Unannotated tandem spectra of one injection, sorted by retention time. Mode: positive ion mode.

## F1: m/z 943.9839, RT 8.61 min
**Large, 15-100%** 879.3905, 877.4874, 843.0643, 746.6793, 741.0406, 678.6835, 674.7274, 647.5811, 608.6201, 589.4504, 577.6849, 541.3917, 520.6589, 497.7330, 468.7927, 462.8503, 430.8961, 420.1359, 323.2580, 186.8876, 162.9394, 140.0720

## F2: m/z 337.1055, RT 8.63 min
**Large, 15-100%** 337.1073, 322.3296, 240.0007, 222.1179, 153.0505, 151.8110, 90.0638

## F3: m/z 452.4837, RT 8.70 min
**Large, 15-100%** 452.4821, 414.2724, 413.2650, 302.1343, 301.1388
**Small, 0-15%** 450.3750, 433.4052, 427.7621, 414.7872, 413.3229, 389.6881, 360.7925, 350.1557, 346.7899, 280.8170, 255.7991, 243.9343, 233.8961, 233.0274, 171.0051, 159.1153, 107.0690

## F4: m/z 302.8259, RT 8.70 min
**Large, 15-100%** 302.8258, 301.1848, 280.0646, 279.9082, 263.8952, 261.8919, 239.8808, 238.8842, 237.8990, 224.9893, 198.9893, 186.2091, 172.9943, 165.1063, 164.9045, 162.9574, 162.9117, 113.0625, 107.9656

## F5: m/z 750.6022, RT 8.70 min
**Large, 15-100%** 414.2703, 413.2651
**Small, 0-15%** 747.7148, 747.5526, 672.5098, 589.3451, 546.7621, 431.2723, 416.7167, 414.3541, 392.8299, 374.8259, 362.9459, 360.3273, 359.2159, 352.7533, 320.8611, 309.2735, 301.1438, 200.1491, 197.0758, 189.0123

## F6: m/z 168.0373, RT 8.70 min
**Large, 15-100%** 168.0363, 149.0195, 128.1070, 109.0757

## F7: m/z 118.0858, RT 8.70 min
**Large, 15-100%** 118.0873, 99.5099, 88.6863

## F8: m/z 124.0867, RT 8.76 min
**Large, 15-100%** 124.0866
**Small, 0-15%** 108.0606

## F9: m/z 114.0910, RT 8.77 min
**Large, 15-100%** 114.0922, 83.0898

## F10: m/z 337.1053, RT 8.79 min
**Large, 15-100%** 337.1053, 321.3202, 319.2886, 298.2968, 284.2952, 270.9868, 247.2362, 233.8928, 164.9043

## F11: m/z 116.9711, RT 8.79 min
**Large, 15-100%** 117.0476

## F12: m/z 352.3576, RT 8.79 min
**Large, 15-100%** 352.3565, 284.8083, 283.0563, 216.9200, 100.0745
**Small, 0-15%** 333.1401, 159.1327, 159.0875

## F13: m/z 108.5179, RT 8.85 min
**Large, 15-100%** 108.5184, 100.5098, 99.5118, 98.5109, 98.0143, 77.5025

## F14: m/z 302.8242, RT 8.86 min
**Large, 15-100%** 284.8187, 282.9095, 281.9106, 280.9035, 279.9115, 277.9062, 262.8353, 261.9047, 251.9096, 244.8884, 215.8843, 214.8923, 164.8994, 162.9067, 116.9746

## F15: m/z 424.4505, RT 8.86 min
**Large, 15-100%** 424.4550, 422.2662, 402.8097, 394.1312, 390.2808, 383.3098, 380.8307, 363.2700, 297.1891, 292.0538, 275.0800, 270.2774, 256.2667, 242.2914, 229.1050, 202.1057, 200.0647, 186.2145, 184.8864, 182.8900, 173.1538, 101.0687

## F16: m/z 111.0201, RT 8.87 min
**Large, 15-100%** 111.0235, 109.0181, 107.0114, 106.0162, 100.0122, 98.0065, 97.9533, 97.0079, 88.0434

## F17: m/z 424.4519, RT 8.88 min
**Large, 15-100%** 424.4492, 409.2831, 380.8851, 361.2118, 284.8202, 252.8761, 197.0674, 195.1271, 184.8876, 117.0865
**Small, 0-15%** 405.3033, 400.7576, 390.2259, 385.7385, 384.7747, 384.7318, 349.2932, 312.8322, 258.8893, 242.8488, 237.0902, 215.0439

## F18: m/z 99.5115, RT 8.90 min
**Large, 15-100%** 97.0111, 88.0061

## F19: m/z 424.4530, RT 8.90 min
**Large, 15-100%** 424.4498, 304.0999, 284.8017, 258.8859, 200.1996, 184.8917, 182.9007, 90.9766
**Small, 0-15%** 422.2292, 400.2321, 384.7471, 379.8341, 378.8313, 374.7641, 374.3024, 359.1967, 314.1871, 292.8865, 256.0088, 252.8740, 227.0573, 181.9207

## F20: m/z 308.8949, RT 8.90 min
**Large, 15-100%** 285.8998, 259.8656, 258.8604, 247.8870, 243.8875, 238.1319, 219.8689, 195.0603
**Small, 0-15%** 223.8694

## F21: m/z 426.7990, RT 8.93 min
**Large, 15-100%** 425.2897, 424.4508, 424.2122, 408.4744, 385.2303, 382.7956, 363.8114, 360.8560, 347.2744, 324.6820, 321.8512, 299.2003, 287.0974, 285.8155, 262.8478, 260.9529, 232.9754, 204.0317, 190.0506, 184.8819, 115.9639, 90.9753

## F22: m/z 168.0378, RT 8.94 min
**Large, 15-100%** 168.0346, 152.0069

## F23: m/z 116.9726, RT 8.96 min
**Large, 15-100%** 116.9762, 100.4102, 100.1116

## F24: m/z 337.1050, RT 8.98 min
**Large, 15-100%** 337.1064, 335.1974, 319.2820, 312.9271, 311.1257, 308.9030, 300.8675, 296.1927, 291.8806, 243.8908, 231.0077, 213.1155, 190.8977, 151.0088, 138.9217, 131.0329

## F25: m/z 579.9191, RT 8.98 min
**Large, 15-100%** 579.9249, 571.9045, 515.3886, 514.9419, 446.7205, 412.8785, 359.0275, 348.7887, 332.1906, 310.7681, 301.2124, 298.7437, 289.2341, 287.0474, 272.1895, 260.8346, 231.1890, 226.9527, 214.1557, 118.0932, 115.1140, 99.1156

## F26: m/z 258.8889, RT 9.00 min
**Large, 15-100%** 257.1328, 253.9106, 235.8946, 231.8936, 212.8803, 208.9107, 123.0810, 90.9744

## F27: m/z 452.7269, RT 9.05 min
**Large, 15-100%** 427.7169, 423.2636, 405.3633, 405.2433, 388.1395, 308.8332, 301.1365, 292.8970, 284.8134, 276.8303, 253.1322, 227.0515, 226.9527, 216.9283, 206.8930, 205.0442, 184.8876, 158.9674, 145.0183, 127.0091
**Small, 0-15%** 395.9053, 281.9474

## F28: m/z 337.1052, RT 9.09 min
**Large, 15-100%** 337.1078, 298.3087, 250.8628, 198.1850, 90.9849, 80.9545
**Small, 0-15%** 335.1751, 321.3237, 319.8608, 318.8057, 295.1566, 291.2454

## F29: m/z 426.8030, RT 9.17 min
**Large, 15-100%** 425.2956, 407.3142, 388.7854, 386.7419, 383.3404, 382.7723, 379.7873, 378.8232, 323.2258, 310.8272, 284.8015, 277.0051, 258.8921, 252.8788, 246.8425, 242.8484, 237.1143, 185.8807, 184.8927, 106.9454, 90.9777
**Small, 0-15%** 196.9554

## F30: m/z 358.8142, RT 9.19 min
**Large, 15-100%** 357.2227, 344.1588, 339.8171, 339.0553, 334.9497, 329.1538, 325.2379, 251.9126, 242.8611, 221.9195, 190.9045, 184.8848, 163.0741, 150.9379

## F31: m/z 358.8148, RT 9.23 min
**Large, 15-100%** 357.2852, 357.2213, 340.8474, 339.3443, 324.7968, 289.0106, 255.1347, 190.9067, 184.8923, 178.8873, 163.0765, 150.0695, 114.9621
**Small, 0-15%** 221.9608

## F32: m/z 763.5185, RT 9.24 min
**Large, 15-100%** 760.5793, 721.4039, 665.3416, 624.8325, 596.6833, 561.4219, 554.3693, 442.9339, 426.7055, 377.2386, 300.8119, 297.8060, 294.9312, 284.8754, 278.2872, 258.8794, 247.8274, 213.9256, 190.9000, 184.8874, 183.0538, 101.0723

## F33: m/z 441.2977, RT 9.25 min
**Large, 15-100%** 441.2994, 439.3806, 436.2567, 390.2018, 352.6745, 347.7823, 323.9161, 315.1567, 309.1508, 306.8969, 284.8150, 280.0742, 278.0816, 264.1032, 226.9541, 222.0260, 200.8611, 198.9105, 190.9177, 184.8847, 139.9873, 107.9634

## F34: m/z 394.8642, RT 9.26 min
**Large, 15-100%** 393.3350, 393.2038, 378.7692, 367.2018, 351.1194, 349.8020, 348.7988, 348.3052, 322.2415, 280.2206, 258.8762, 226.9502, 158.9609, 107.0133, 85.1006, 82.9467
**Small, 0-15%** 102.0000

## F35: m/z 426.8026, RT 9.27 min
**Large, 15-100%** 425.2859, 424.1674, 384.7430, 384.3181, 383.8195, 383.3405, 361.8199, 361.7934, 312.8423, 310.3403, 302.8289, 285.8123, 259.8847, 186.9040, 184.8847, 162.9115, 90.9746
**Small, 0-15%** 388.3976

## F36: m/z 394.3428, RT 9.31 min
**Large, 15-100%** 394.3461, 372.1937, 352.7342, 346.7635, 341.8134, 323.2617, 282.8223, 254.9950, 252.1807, 226.9482, 211.1376, 168.0902, 168.0412, 159.9689, 158.9622, 152.0413, 141.0690, 121.0034, 107.0277, 106.9660, 92.9083, 90.9757

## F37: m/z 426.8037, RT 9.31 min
**Large, 15-100%** 425.2777, 404.7867, 356.9207, 337.9797, 312.8347, 298.8498, 260.9305, 260.8824, 256.9829, 247.8712, 242.8547, 226.9524, 221.1530, 216.9310, 198.8656, 185.8943, 179.0017, 90.9775, 86.9462
**Small, 0-15%** 382.8153, 382.7686

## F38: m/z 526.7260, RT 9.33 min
**Large, 15-100%** 524.3444, 510.4131, 509.3995, 471.6941, 414.8273, 412.7609, 354.7945, 352.7940, 342.7918, 333.0386, 297.8987, 252.8695, 242.8578, 216.9252, 208.9078, 203.9410, 197.9556, 192.9034, 190.9030, 187.9055, 184.8874, 146.9083

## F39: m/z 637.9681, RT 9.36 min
**Large, 15-100%** 637.9741, 635.9996, 602.8424, 557.5994, 546.6177, 527.8375, 504.7299, 427.2892, 387.2821, 274.8392, 271.2259, 270.2176, 244.1702, 243.1803, 242.2202, 219.1386, 214.1527, 185.1390, 151.9385, 116.1118, 115.1093, 81.0351

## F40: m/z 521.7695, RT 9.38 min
**Large, 15-100%** 459.7674, 447.7497, 382.3372, 360.8259, 352.8274, 350.8176, 333.8769, 325.8149, 297.1544, 290.8458, 290.8170, 253.8851, 249.9128, 226.9448, 218.9235, 216.9204, 215.0348, 208.9157, 190.9019, 189.0079, 184.8948, 133.0841

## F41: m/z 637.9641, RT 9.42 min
**Large, 15-100%** 589.0602, 570.7544, 551.7891, 547.6357, 546.6619, 469.3831, 434.8516, 387.2665, 369.2545, 330.2368, 327.2200, 301.2192, 297.2885, 291.1474, 267.0873, 255.1413, 243.1772, 233.1791, 228.9546, 226.9526, 173.1542, 117.0929

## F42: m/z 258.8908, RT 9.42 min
**Large, 15-100%** 198.9444, 165.1113, 90.9787

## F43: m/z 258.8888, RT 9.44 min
**Large, 15-100%** 258.8927, 235.8950, 214.0074, 194.8662, 176.0434, 124.0868, 90.9763, 90.9566

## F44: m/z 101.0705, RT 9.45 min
**Large, 15-100%** 101.0713, 100.5059

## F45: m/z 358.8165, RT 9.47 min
**Large, 15-100%** 357.2182, 336.7827, 324.8046, 312.7656, 311.2136, 282.9165, 274.9154, 258.2693, 242.8446, 240.8765, 208.9053, 191.9027, 190.9785, 190.9014, 184.8944, 184.0642, 163.0870, 162.9093, 122.9952, 89.0743

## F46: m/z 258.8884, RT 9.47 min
**Large, 15-100%** 257.1457, 252.9300, 239.8748, 215.0703, 211.2016, 135.0040, 90.9761
**Small, 0-15%** 205.0643

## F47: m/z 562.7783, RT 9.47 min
**Large, 15-100%** 560.3915, 559.3947, 559.2751, 527.5002, 513.8376, 411.7404, 398.7467, 397.0416, 383.0183, 378.7429, 370.8725, 343.7722, 327.8709, 288.8321, 282.8262, 268.9524, 250.1554, 223.8876, 184.8932, 168.0596, 158.9643, 90.9767

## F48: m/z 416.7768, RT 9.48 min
**Large, 15-100%** 415.2683, 414.3625, 414.2937, 396.3130, 370.7844, 348.9703, 346.7938, 300.8504, 249.9731, 190.9016, 107.9637, 97.0994, 82.9483, 80.9500

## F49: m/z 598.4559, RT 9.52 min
**Large, 15-100%** 596.5139, 583.3758, 581.4520, 563.5204, 488.7974, 482.7553, 480.8877, 431.9082, 402.8176, 380.8811, 362.9209, 355.7765, 352.8167, 293.9491, 265.2645, 264.2682, 255.2461, 226.9563, 177.1105, 158.9548, 133.0820, 123.1164

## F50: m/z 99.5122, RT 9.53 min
**Large, 15-100%** 99.5119, 97.0058, 79.7269

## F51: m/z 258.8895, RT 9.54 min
**Large, 15-100%** 257.1385, 252.9044, 244.1143, 204.1854, 176.1118, 135.0893, 90.9766, 87.9781
**Small, 0-15%** 241.1509

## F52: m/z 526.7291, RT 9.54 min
**Large, 15-100%** 524.3948, 523.6027, 488.2218, 483.3932, 456.8358, 440.2439, 410.7523, 400.8092, 389.8528, 383.3214, 382.3314, 381.3351, 360.7697, 353.1902, 302.8360, 284.8354, 190.8987, 188.9163, 184.8894, 181.9207, 175.0397, 107.9635

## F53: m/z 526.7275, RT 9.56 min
**Large, 15-100%** 524.6159, 524.4447, 524.4037, 523.2480, 435.7048, 398.1747, 383.3407, 325.8009, 324.8005, 321.2740, 285.8141, 256.9735, 242.9446, 240.9471, 226.9537, 213.0369, 209.9090, 208.9136, 190.9009, 190.0179, 184.8848, 125.1296

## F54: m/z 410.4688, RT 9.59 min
**Large, 15-100%** 410.4723, 393.4210, 253.8790, 241.0397, 238.9026, 216.9194, 188.9097, 80.9487
**Small, 0-15%** 406.8053, 392.3452, 380.8228, 368.8266, 364.8781, 342.7662, 338.2578, 279.0274, 270.3165, 230.8777, 107.9656

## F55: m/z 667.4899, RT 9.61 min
**Large, 15-100%** 667.4845, 663.5442, 524.4000, 498.8346, 434.8262, 422.8795, 412.7535, 371.2630, 364.9887, 330.8190, 310.8980, 301.2263, 286.8051, 281.2437, 280.2610, 241.2005, 226.9498, 214.1587, 173.1603, 165.9478, 153.1122, 115.1152

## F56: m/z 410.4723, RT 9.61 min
**Large, 15-100%** 410.4774, 391.3383, 367.2977, 362.8763, 320.8363, 297.8717, 295.0923, 292.9278, 276.9594, 276.2024, 273.1416, 242.8923, 240.9104, 239.9918, 238.9151, 230.9323, 226.9618, 216.9178, 207.0247, 190.9059, 158.9675, 125.1275

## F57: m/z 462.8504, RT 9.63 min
**Large, 15-100%** 424.1229, 423.8036, 394.8774, 392.7668, 343.7645, 333.9538, 310.2986, 298.8742, 296.8644, 294.9350, 293.1385, 256.9641, 235.8124, 233.0213, 226.9510, 200.8613, 184.0155, 168.0698, 162.9954, 158.9599, 134.9992, 90.9793

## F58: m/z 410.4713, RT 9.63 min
**Large, 15-100%** 410.4762, 408.4952, 408.1457, 391.3340, 382.7613, 361.2231, 343.2192, 342.9357, 324.8474, 267.1328, 245.1031, 226.9496, 206.8930, 182.9653, 162.9066, 151.0894, 90.9786
**Small, 0-15%** 395.3753, 364.3734, 318.8593, 182.8981, 117.9657

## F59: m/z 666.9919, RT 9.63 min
**Large, 15-100%** 658.9763, 647.4302, 514.7162, 483.3540, 481.3151, 447.2921, 435.0580, 430.9280, 426.3160, 351.7161, 328.3177, 309.2804, 243.1784, 234.2002, 185.8891, 184.8923, 175.1345, 174.1651, 173.1565, 117.0886, 115.1051, 101.0787

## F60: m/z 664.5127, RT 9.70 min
**Large, 15-100%** 662.8112, 656.4902, 645.5090, 518.7332, 485.3268, 430.9170, 427.8029, 400.8329, 400.0094, 363.9331, 326.8747, 309.8048, 309.2732, 301.2087, 247.8337, 200.9682, 190.9013, 184.9794, 117.0885, 113.9604, 113.1322, 90.9762

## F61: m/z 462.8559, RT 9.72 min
**Large, 15-100%** 416.9476, 395.7467, 352.8098, 324.0915, 302.7874, 298.8636, 296.9011, 268.8215, 266.8954, 250.8850, 226.9491, 226.7997, 218.9228, 200.9569, 171.1349, 158.9648, 107.9717, 90.9782
**Small, 0-15%** 460.3519, 428.7696, 267.0871, 228.9544

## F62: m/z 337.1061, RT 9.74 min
**Large, 15-100%** 337.1022, 319.2781, 319.2461, 290.8826, 242.8486, 219.2121, 188.9097, 138.9122, 90.9735

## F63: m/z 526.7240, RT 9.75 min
**Large, 15-100%** 524.4227, 524.2762, 523.5955, 479.3889, 472.3204, 459.6783, 458.7643, 456.8440, 417.2196, 410.7417, 383.3329, 382.3336, 381.3155, 352.8015, 239.9822, 234.0662, 226.9538, 224.8788, 200.8724, 190.9012, 184.8916, 158.9597

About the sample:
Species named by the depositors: Homo sapiens
Mass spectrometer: maXis
Preparation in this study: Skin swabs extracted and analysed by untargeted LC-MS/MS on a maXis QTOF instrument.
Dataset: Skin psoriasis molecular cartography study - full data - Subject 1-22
